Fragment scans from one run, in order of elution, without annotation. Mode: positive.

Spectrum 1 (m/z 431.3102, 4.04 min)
VS, above 50% of base peak: 271.205, 133.064
S, 15-50%: 253.193, 289.214, 159.117, 255.210, 147.117, 272.210, 413.303, 273.219, 199.149, 145.101, 107.086, 282.235, 161.129
M, 4-15%: 395.294, 254.198, 173.130, 251.178, 175.110, 281.224, 211.149, 299.237, 290.219, 269.194, 183.117, 227.180, 185.133, 133.040, 175.145, 163.112, 225.164, 171.114, 131.083, 213.163, 414.300

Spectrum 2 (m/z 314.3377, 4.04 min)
VS, above 50% of base peak: 314.341
S, 15-50%: 186.222
M, 4-15%: 174.185, 156.174
W, below 4%: 187.223, 312.229, 175.186, 147.077, 117.070, 96.087, 212.110, 177.090, 95.084, 135.079, 119.081, 271.212, 303.133, 172.175, 188.230, 154.104, 219.070

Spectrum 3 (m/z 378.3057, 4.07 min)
VS, above 50% of base peak: 305.296
S, 15-50%: 332.306, 306.297
M, 4-15%: 334.316, 95.061, 333.298
W, below 4%: 335.170, 239.071, 339.229, 317.302, 240.269, 133.066, 107.086, 133.050, 291.279, 122.084, 149.135, 227.177, 122.062, 316.288, 328.189, 161.138, 343.271, 211.150, 252.264, 306.253, 207.054, 183.112, 89.989, 315.282, 175.072

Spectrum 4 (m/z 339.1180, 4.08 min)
VS, above 50% of base peak: 147.044, 177.052
S, 15-50%: 145.029, 223.074, 195.082, 131.048
M, 4-15%: 119.046, 148.047, 224.083, 136.052, 256.101, 146.033, 161.061, 107.052, 173.132, 95.049, 191.076, 255.095, 189.053, 149.060, 179.046, 229.177, 119.090
W, below 4%: 137.060, 218.061, 178.060, 90.040, 257.089

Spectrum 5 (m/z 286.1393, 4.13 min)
VS, above 50% of base peak: 201.054
S, 15-50%: 143.048, 135.043, 171.043, 115.053
M, 4-15%: 202.057, 286.143, 173.059, 159.043
W, below 4%: 151.098, 172.047, 144.052, 112.073

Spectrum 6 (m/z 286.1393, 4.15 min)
VS, above 50% of base peak: 201.054
S, 15-50%: 135.043, 115.053, 143.048, 171.043
M, 4-15%: 202.058, 173.059, 286.143, 159.044
W, below 4%: 151.098, 172.047, 136.047, 144.052, 116.056

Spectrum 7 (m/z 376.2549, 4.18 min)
VS, above 50% of base peak: 376.259
S, 15-50%: 302.186, 292.202, 209.129, 293.187, 275.175
M, 4-15%: 218.128, 147.116, 357.279, 303.190, 135.116, 215.179, 208.143, 201.164, 261.186, 133.100, 149.133, 121.099, 119.085, 175.150, 219.114, 210.115
W, below 4%: 187.145, 145.101, 243.211, 189.164, 107.083, 161.133, 109.100, 105.069, 159.114, 294.191, 358.246, 173.130, 274.191, 358.278

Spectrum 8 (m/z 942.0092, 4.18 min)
VS, above 50% of base peak: 387.133, 500.218, 290.081, 613.300
S, 15-50%: 472.223, 614.304, 501.220, 341.217, 502.222, 171.104
M, 4-15%: 359.134, 242.153, 483.193, 203.141, 359.227, 482.207, 753.360, 388.143, 360.230, 754.370, 473.227, 841.474, 842.428, 598.310, 360.145, 585.309, 228.140, 212.106, 682.337, 399.241, 260.157, 451.265, 313.182, 455.200, 272.065, 541.331

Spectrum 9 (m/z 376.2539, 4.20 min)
VS, above 50% of base peak: 302.187, 292.202, 209.128
S, 15-50%: 293.189, 275.176, 218.129, 208.144, 303.189
M, 4-15%: 219.115, 210.130, 357.279, 147.117, 358.250, 125.070, 161.133, 201.165, 135.115, 276.180, 126.054, 294.190, 133.102, 121.100, 274.194, 109.099, 175.146, 107.085, 159.115, 119.083
W, below 4%: 191.118, 145.100, 149.131, 187.146, 215.180, 261.185, 321.255, 163.145

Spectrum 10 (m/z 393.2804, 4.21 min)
VS, above 50% of base peak: 376.259
S, 15-50%: 302.186, 377.264
M, 4-15%: 292.202, 209.128, 293.186
W, below 4%: 275.179, 208.146, 294.194, 376.179, 378.264, 358.247, 303.187, 219.111

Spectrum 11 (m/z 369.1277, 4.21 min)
VS, above 50% of base peak: 177.054, 145.027
S, 15-50%: 253.085, 161.059
M, 4-15%: 285.114, 117.032, 178.058, 149.059, 225.090, 146.032, 136.051, 137.058, 219.067, 254.090, 221.059
W, below 4%: 151.073, 350.311, 162.062, 270.091, 175.074, 193.063

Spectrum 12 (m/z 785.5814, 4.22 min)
VS, above 50% of base peak: 357.279
S, 15-50%: 358.282, 339.267
M, 4-15%: 375.289, 398.239, 415.282, 391.119
W, below 4%: 340.271, 175.147, 215.179, 247.170, 321.257, 359.284, 261.185, 221.155, 161.132, 147.116, 109.100, 195.139, 275.201, 223.168, 235.166, 135.113, 181.123

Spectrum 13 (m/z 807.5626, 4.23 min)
VS, above 50% of base peak: 415.282
S, 15-50%: 416.286
M, 4-15%: 411.248, 412.253
W, below 4%: 398.228, 213.119, 155.069, 465.245, 241.098, 347.139, 413.264, 294.126, 379.248, 467.263

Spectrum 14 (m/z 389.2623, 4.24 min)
VS, above 50% of base peak: 215.178, 325.254
S, 15-50%: 211.147, 213.162, 119.085, 107.083, 201.164, 147.113, 161.130, 159.117, 145.103, 105.071, 199.148, 173.130, 309.252, 157.099, 229.153, 355.264, 353.249
M, 4-15%: 95.082, 185.136, 335.242, 135.117, 217.157, 131.085, 149.129, 121.100, 243.170, 215.144, 309.228, 169.100, 325.218, 337.253, 373.272, 171.118, 371.262

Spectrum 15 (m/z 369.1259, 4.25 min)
VS, above 50% of base peak: 177.054, 145.028
S, 15-50%: 253.087, 285.112, 161.058, 117.032
M, 4-15%: 149.058, 146.032, 178.058, 136.051, 151.076, 219.064, 225.090, 137.057, 162.068, 254.087, 221.063
W, below 4%: 238.055, 350.311, 175.072, 247.940, 145.102, 286.112, 325.248, 119.048, 222.063, 179.062, 247.121, 248.113, 203.178, 210.066, 331.948, 214.060, 229.921, 89.037, 229.049

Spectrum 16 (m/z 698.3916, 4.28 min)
VS, above 50% of base peak: 413.267, 308.126
S, 15-50%: 414.270, 309.128
M, 4-15%: 287.202, 309.198
W, below 4%: 310.136, 307.190, 209.190, 312.156, 304.235, 180.100, 431.285, 373.287, 337.249, 676.317, 565.282, 286.140, 465.246, 309.253, 293.183, 355.266, 654.913, 306.167, 309.090, 244.100

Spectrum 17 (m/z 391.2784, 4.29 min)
VS, above 50% of base peak: 309.258, 145.100
S, 15-50%: 355.263, 199.148, 215.179, 149.132, 201.164, 213.164, 337.253, 310.261, 147.116, 227.179
M, 4-15%: 159.116, 161.132, 133.100, 187.148, 185.132, 356.267, 107.084, 319.242, 245.154, 227.143, 119.085, 173.132, 171.116, 121.100, 105.068, 109.100, 131.085, 146.104, 157.100, 163.148, 209.132, 241.194, 135.115, 259.168

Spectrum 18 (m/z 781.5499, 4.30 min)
VS, above 50% of base peak: 355.263, 373.274, 309.258
S, 15-50%: 391.285, 356.267, 374.276, 337.253, 310.262
M, 4-15%: 392.290, 338.256, 319.242, 145.100, 215.179, 327.268
W, below 4%: 375.278, 245.153, 357.271, 393.265, 199.147, 259.170, 149.131

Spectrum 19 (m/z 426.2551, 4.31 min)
VS, above 50% of base peak: 285.241
S, 15-50%: 286.250, 229.218, 149.097
M, 4-15%: 211.204, 247.229, 175.111, 131.084, 254.249, 247.167, 109.100, 159.116, 121.065, 142.077, 185.133, 95.083, 257.223, 209.082, 287.249
W, below 4%: 199.150, 231.146, 151.104, 339.143, 123.118, 117.087, 334.956, 421.182, 273.221, 154.946, 189.132, 215.179, 297.227, 119.084, 95.060, 123.045, 124.015

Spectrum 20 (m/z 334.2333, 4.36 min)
VS, above 50% of base peak: 334.237
S, 15-50%: 123.042
M, 4-15%: 86.094, 112.074
W, below 4%: 224.198, 124.045, 123.020, 154.124, 160.121, 314.210, 147.117, 118.055, 161.060, 100.071, 94.063, 163.067, 165.036, 224.168, 279.129

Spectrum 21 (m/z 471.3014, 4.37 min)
VS, above 50% of base peak: 471.308
S, 15-50%: 184.074
M, 4-15%: 213.163, 196.061, 413.264, 435.261, 175.112, 125.002, 145.100, 185.133, 173.094, 346.183, 165.093, 187.144, 297.235, 135.117, 167.099, 165.118, 210.117, 242.102, 327.275, 177.131, 131.105, 139.108, 268.163, 405.322, 247.147

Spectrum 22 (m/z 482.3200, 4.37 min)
VS, above 50% of base peak: 149.096, 189.126
S, 15-50%: 150.100, 206.100, 309.261
M, 4-15%: 145.101, 161.139, 175.116, 213.168, 203.178, 186.081, 199.146, 241.199, 105.069, 159.119, 267.172, 187.151, 109.099, 203.143, 215.183, 444.338, 154.049, 119.088, 299.256, 137.095, 204.086, 131.085, 113.061, 121.100, 81.069, 355.266, 188.149, 242.198, 166.096, 265.243, 283.184

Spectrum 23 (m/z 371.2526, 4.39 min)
VS, above 50% of base peak: 147.116, 145.100, 325.255, 199.147, 159.116
S, 15-50%: 213.164, 307.239, 105.070, 197.131, 177.055, 326.257, 161.132, 133.099, 185.131, 211.152, 353.253, 215.178, 225.163, 173.129, 145.029
M, 4-15%: 169.100, 171.114, 201.164, 255.210, 119.083, 107.082, 131.084, 146.105, 200.153, 157.104, 335.239, 243.137, 295.207, 355.260, 223.150, 183.108

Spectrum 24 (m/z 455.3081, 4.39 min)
VS, above 50% of base peak: 455.310, 165.089
S, 15-50%: 121.099
M, 4-15%: 294.243, 413.259, 133.101, 231.169, 137.058, 141.063, 201.157, 453.342, 427.209, 192.111, 453.276, 283.231, 453.175, 166.091, 146.080, 297.236, 205.126, 205.153, 193.087, 175.145, 189.129, 229.087, 99.043, 155.064, 445.228, 295.250, 173.122, 136.040, 403.222, 240.187, 285.243, 149.098, 239.180

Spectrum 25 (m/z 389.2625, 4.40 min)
VS, above 50% of base peak: 147.116, 325.253
S, 15-50%: 145.101, 213.164, 199.148, 307.242, 353.250, 326.257, 211.148, 197.132, 335.236, 159.116, 161.132, 133.099
M, 4-15%: 157.101, 371.260, 185.131, 243.138, 119.084, 105.070, 229.159, 187.148, 171.116, 225.164, 215.179, 107.084, 201.163, 173.133, 183.116, 121.099, 148.120, 146.104, 245.152, 227.143, 200.151, 169.101

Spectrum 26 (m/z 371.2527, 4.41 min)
VS, above 50% of base peak: 147.116, 268.263
S, 15-50%: 325.251, 199.148, 159.118, 145.099, 213.162, 307.239, 269.267, 197.131, 157.101
M, 4-15%: 148.121, 143.084, 171.116, 133.098, 185.130, 229.159, 169.098, 214.167, 177.127, 211.146, 107.087, 353.249, 91.050, 183.116, 335.234, 239.180, 161.131, 121.098, 177.052, 225.163, 337.249, 147.089, 119.084, 254.197, 326.252

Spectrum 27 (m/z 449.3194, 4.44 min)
VS, above 50% of base peak: 305.211, 317.247
S, 15-50%: 189.164, 281.225, 287.201, 306.215, 299.238, 197.133, 175.147, 395.294, 187.150
M, 4-15%: 211.149, 107.084, 413.299, 159.115, 115.073, 147.117, 449.325, 123.078, 269.187, 145.100, 161.132, 288.204, 163.112, 177.165, 105.069, 175.109, 376.196, 149.132, 431.316, 217.158, 119.083, 143.083, 411.282, 255.215, 173.130

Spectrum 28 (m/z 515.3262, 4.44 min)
VS, above 50% of base peak: 497.320, 513.357
S, 15-50%: 513.305, 485.365, 499.345, 512.339, 131.088, 145.107, 161.131, 293.180, 498.331, 135.047, 163.073, 133.101, 162.099, 237.102, 225.086, 353.245, 153.044, 186.094, 181.034, 257.170, 233.178, 118.085, 216.193, 177.129, 91.055, 179.086, 191.105, 242.119, 229.189, 261.128, 215.180

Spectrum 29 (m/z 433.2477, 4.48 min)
VS, above 50% of base peak: 289.215, 161.133, 119.085, 331.225
S, 15-50%: 135.081, 373.229, 107.086, 147.116, 175.147, 133.104, 185.132, 271.201, 213.162, 399.315, 290.228, 173.134, 253.194, 179.105, 171.117, 332.220, 183.114, 251.181, 163.155, 255.191, 169.105, 399.269, 135.116, 159.114, 211.149, 381.308, 239.181, 120.091, 215.176, 187.151
M, 4-15%: 319.139, 162.135

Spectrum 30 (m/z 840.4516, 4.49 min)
VS, above 50% of base peak: 285.243
S, 15-50%: 448.246, 426.263, 286.246, 405.202
M, 4-15%: 408.252, 155.010, 406.198, 449.239, 437.205, 438.193, 366.208, 427.267, 229.150, 365.206, 437.292, 216.062, 254.250, 315.180, 371.210, 435.324, 184.076, 201.162, 181.088, 285.187, 425.230, 171.038, 202.170, 550.310, 228.176

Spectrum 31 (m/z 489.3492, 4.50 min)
VS, above 50% of base peak: 205.159, 201.163, 147.115, 187.148
S, 15-50%: 149.095, 189.162, 175.147, 407.331, 145.104, 196.058, 119.084, 135.117, 149.132, 202.166, 219.174
M, 4-15%: 161.132, 131.086, 472.306, 177.161, 241.192, 133.097, 162.110, 159.119, 425.336, 453.338, 163.147, 178.050, 206.162, 107.083, 163.111, 109.101, 95.084, 215.178, 148.121, 213.164, 188.153

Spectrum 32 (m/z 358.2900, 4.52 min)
VS, above 50% of base peak: 356.353
S, 15-50%: 85.028, 186.221, 216.199
M, 4-15%: 198.185, 165.087, 241.195, 184.209, 135.114, 189.161, 215.180, 103.058, 213.162, 147.117, 149.091, 161.135, 356.305, 162.108, 241.126, 144.102
W, below 4%: 257.230, 199.147, 300.236

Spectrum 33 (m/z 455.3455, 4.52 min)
VS, above 50% of base peak: 285.243, 189.164, 191.179, 201.165
S, 15-50%: 133.100, 177.163, 175.145, 205.158, 229.195, 147.116, 187.148, 135.117, 199.148, 119.084, 161.132, 203.178, 159.118, 229.159, 98.979, 145.100, 173.128, 247.171, 93.070, 137.060, 107.085, 109.101
M, 4-15%: 163.077, 205.196, 192.184, 131.084, 149.131, 206.155, 121.100, 202.165, 123.115, 177.093

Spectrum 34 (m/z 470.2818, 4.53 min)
VS, above 50% of base peak: 184.074
S, 15-50%: 201.160, 104.106
M, 4-15%: 187.149, 124.998, 308.256, 205.159, 185.077, 203.178, 177.161, 468.314, 149.094, 121.100, 175.149, 147.115, 201.131, 189.165, 149.133, 185.131, 196.060, 145.105, 109.102
W, below 4%: 203.107, 233.153, 223.168, 255.206, 186.077, 147.083, 262.249, 297.238, 161.135, 123.076, 285.238, 133.102, 159.112, 407.324

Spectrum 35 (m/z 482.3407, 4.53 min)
VS, above 50% of base peak: 149.096, 189.127, 322.275
S, 15-50%: 184.074, 150.098, 175.108
M, 4-15%: 165.089, 151.073, 195.002, 109.100, 121.101, 149.134, 203.143, 201.125, 105.072, 147.117, 201.159, 270.142, 285.243, 188.119, 329.245, 479.237, 236.236, 293.209, 137.131, 286.253, 163.109, 295.154, 191.177, 124.079, 299.251, 169.092, 145.100, 121.066, 157.100, 299.146

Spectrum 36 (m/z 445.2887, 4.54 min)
VS, above 50% of base peak: 427.285, 409.273
S, 15-50%: 227.142, 428.288, 265.159, 173.094, 331.225, 301.179, 165.127, 311.199, 445.290, 283.170, 109.064, 121.063, 185.134, 159.080, 391.263, 181.122, 410.277, 191.144, 245.153
M, 4-15%: 181.099, 313.217, 203.143, 209.135, 241.157, 209.152, 183.117, 175.113, 201.130, 189.128, 197.131, 171.117, 145.099, 199.145, 195.120

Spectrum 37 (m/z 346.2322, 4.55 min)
VS, above 50% of base peak: 123.043
S, 15-50%: 149.059
M, 4-15%: 163.076, 107.048, 175.076, 124.050, 171.081, 161.057, 145.063, 117.068, 159.082, 203.104, 131.052, 98.056
W, below 4%: 104.056, 176.077, 255.133, 147.078, 171.118, 275.155, 143.051, 157.063, 177.094, 137.058, 169.070, 168.134, 213.092, 189.092, 133.111, 163.036, 95.054, 95.085, 109.064, 214.108, 92.049, 126.081

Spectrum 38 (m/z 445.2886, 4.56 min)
VS, above 50% of base peak: 427.285, 409.274
S, 15-50%: 227.144, 428.288, 173.096, 301.180, 331.227, 165.127, 265.160, 181.122, 283.170, 109.064, 245.153, 311.201, 391.264, 445.294, 313.215, 185.133, 183.118, 121.064, 183.136
M, 4-15%: 125.094, 163.112, 171.116, 410.277, 295.205, 159.080, 215.143, 223.148, 145.100, 161.095, 191.143, 157.100, 241.158, 197.133, 209.133

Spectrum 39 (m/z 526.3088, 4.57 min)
VS, above 50% of base peak: 309.258
S, 15-50%: 355.265, 145.100, 310.262, 337.252, 199.148
M, 4-15%: 149.132, 213.164, 356.267, 201.163, 215.181, 227.180, 373.275, 147.117, 245.154, 338.257, 319.241, 159.117, 227.143, 161.131, 173.132, 464.270, 163.149, 259.169, 107.086, 185.132, 327.269
W, below 4%: 121.101, 136.037, 255.178, 154.050, 133.101, 146.104, 241.197, 236.093, 247.166

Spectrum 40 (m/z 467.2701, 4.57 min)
VS, above 50% of base peak: 184.072
S, 15-50%: 467.277, 104.105, 151.073
M, 4-15%: 285.241, 191.105, 350.308, 448.311, 159.115, 163.111, 293.169, 177.131, 196.059, 149.095, 105.111, 143.084, 171.118, 215.181, 152.071, 128.062, 198.098, 178.051, 205.122, 303.052, 265.126, 283.119, 337.120, 351.302, 163.056, 86.095, 123.110, 177.095, 279.070, 219.207, 431.306, 449.310

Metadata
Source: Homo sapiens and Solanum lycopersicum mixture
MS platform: maXis
Serum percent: 0
Material: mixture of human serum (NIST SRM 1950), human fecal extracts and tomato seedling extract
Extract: 70/30 methanol/water, SPE Oasis HLB
Title: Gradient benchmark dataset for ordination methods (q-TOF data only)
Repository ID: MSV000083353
